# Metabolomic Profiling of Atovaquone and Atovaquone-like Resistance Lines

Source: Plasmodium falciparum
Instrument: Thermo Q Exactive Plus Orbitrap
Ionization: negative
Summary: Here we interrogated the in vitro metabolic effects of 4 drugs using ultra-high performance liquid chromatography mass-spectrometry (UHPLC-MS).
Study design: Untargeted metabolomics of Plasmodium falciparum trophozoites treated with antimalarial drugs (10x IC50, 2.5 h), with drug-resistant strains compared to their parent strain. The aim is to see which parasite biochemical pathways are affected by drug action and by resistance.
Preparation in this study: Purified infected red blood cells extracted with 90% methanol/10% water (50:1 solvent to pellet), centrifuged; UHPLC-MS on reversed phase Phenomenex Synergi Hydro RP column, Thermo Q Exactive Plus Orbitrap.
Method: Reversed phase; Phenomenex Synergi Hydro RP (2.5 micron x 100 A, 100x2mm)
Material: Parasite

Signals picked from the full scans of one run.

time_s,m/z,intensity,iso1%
1152,517.386,5.9e4,-
1152,552.438,5.3e4,-
1152,515.370,5.2e4,-
1152,501.391,4.7e4,-
1153,494.970,3.2e5,-
1153,307.203,1.3e5,-
1153,484.412,1.2e5,-
1153,306.208,1.2e5,-
1153,336.195,1.2e5,-
1153,482.397,1.0e5,-
1153,352.261,9.2e4,-
1153,498.392,8.7e4,-
1153,494.396,7.9e4,-
1153,294.219,7.1e4,-
1153,492.381,6.5e4,-
1153,288.218,6.3e4,-
1153,328.177,5.5e4,-
1153,250.145,5.3e4,-
1153,375.287,5.2e4,-
1153,362.246,5.1e4,-
1153,512.407,4.8e4,-
1153,379.260,1.9e5,-
1153,637.454,1.3e5,-
1153,333.201,1.2e5,-
1153,406.243,8.3e4,-
1153,332.204,5.4e4,-
1153,940.156,5.3e4,-
1153,456.345,5.3e4,-
1153,368.969,5.1e4,-
1153,279.197,4.7e4,-
1154,480.344,2.4e5,29
1154,632.465,8.7e4,-
1154,289.194,7.3e4,-
1154,309.171,1.6e5,-
1154,648.460,1.4e5,37
1154,633.496,1.0e5,-
1154,736.559,7.6e4,-
1154,664.491,5.8e4,-
1154,309.179,5.6e4,-
1154,606.411,4.8e4,-
